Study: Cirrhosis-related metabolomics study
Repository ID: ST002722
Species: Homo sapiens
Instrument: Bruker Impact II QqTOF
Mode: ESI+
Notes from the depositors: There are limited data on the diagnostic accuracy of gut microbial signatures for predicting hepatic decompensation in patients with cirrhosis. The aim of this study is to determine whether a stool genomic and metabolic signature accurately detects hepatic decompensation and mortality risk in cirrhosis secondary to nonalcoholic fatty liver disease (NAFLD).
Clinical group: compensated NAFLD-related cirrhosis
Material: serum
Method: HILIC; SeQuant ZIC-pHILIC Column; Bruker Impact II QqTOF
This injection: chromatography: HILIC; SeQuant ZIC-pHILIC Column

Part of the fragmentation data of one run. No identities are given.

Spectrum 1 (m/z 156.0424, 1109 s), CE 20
98.9742(100.0)

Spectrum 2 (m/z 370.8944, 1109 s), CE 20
122.9243(47.3)
136.9395(100.0)

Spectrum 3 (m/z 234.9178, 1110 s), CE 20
136.9400(100.0)

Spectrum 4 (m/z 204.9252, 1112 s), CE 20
120.9665(100.0)
122.9249(45.6)

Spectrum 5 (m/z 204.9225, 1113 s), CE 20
120.9669(100.0)
122.9236(96.6)

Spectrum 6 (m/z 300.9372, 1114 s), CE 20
122.9247(11.4)
136.9398(100.0)
138.9384(14.0)

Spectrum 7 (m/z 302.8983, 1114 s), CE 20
122.9249(15.7)
136.9398(100.0)
138.9384(17.8)

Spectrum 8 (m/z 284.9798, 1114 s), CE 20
120.9664(100.0)
122.9246(63.5)
136.9406(75.6)

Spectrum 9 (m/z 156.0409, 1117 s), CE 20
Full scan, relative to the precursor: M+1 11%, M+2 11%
98.9747(100.0)

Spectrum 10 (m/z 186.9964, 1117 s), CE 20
104.9928(100.0)

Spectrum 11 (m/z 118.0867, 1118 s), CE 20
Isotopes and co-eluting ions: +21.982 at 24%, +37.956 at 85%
118.0862(100.0)

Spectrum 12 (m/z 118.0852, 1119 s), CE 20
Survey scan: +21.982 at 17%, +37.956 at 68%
118.0868(100.0)

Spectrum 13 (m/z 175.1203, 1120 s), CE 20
70.0645(100.0)

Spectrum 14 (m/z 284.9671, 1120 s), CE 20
120.9665(100.0)
136.9397(51.8)

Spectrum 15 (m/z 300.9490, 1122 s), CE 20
136.9398(100.0)

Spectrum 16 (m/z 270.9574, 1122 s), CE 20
104.9921(100.0)

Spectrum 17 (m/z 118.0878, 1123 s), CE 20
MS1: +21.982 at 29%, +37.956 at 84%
118.0871(100.0)

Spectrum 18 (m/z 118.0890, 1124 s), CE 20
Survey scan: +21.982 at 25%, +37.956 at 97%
118.0848(100.0)

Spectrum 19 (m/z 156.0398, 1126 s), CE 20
98.9752(100.0)

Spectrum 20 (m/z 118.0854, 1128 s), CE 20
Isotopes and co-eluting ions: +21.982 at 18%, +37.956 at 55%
118.0868(100.0)

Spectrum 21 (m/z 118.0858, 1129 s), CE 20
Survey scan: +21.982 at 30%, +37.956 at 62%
118.0858(100.0)

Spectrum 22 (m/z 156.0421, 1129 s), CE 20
98.9752(100.0)

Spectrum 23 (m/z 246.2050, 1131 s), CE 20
246.2045(100.0)

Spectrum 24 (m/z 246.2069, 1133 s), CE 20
246.2032(100.0)

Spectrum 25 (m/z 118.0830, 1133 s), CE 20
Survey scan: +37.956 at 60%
118.0862(100.0)

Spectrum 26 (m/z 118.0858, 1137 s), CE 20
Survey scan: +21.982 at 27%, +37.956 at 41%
118.0855(100.0)

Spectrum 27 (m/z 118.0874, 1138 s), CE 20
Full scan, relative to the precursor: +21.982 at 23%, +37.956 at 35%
118.0872(100.0)

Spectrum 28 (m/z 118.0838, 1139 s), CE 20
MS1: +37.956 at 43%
118.0865(100.0)

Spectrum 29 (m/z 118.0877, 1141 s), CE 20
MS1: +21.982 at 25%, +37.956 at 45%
118.0865(100.0)

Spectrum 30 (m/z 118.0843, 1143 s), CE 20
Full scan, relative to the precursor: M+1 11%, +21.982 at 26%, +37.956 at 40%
118.0857(100.0)

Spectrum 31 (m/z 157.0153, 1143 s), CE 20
98.9766(100.0)
116.9854(79.7)

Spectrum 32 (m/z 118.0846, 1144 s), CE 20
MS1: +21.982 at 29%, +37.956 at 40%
118.0871(100.0)

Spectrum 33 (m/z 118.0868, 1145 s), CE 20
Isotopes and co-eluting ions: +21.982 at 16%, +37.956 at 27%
118.0859(100.0)

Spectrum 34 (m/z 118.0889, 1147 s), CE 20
118.0863(100.0)

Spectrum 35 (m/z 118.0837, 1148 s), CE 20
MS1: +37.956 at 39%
118.0865(100.0)

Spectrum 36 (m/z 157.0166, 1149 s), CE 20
98.9762(100.0)

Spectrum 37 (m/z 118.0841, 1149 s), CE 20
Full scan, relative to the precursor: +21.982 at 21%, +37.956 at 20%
118.0866(100.0)

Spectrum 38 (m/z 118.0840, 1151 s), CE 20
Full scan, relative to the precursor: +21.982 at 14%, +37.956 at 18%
118.0859(100.0)

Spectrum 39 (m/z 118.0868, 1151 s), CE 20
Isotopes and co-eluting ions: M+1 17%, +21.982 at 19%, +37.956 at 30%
118.0858(100.0)

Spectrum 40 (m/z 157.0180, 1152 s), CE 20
98.9754(100.0)
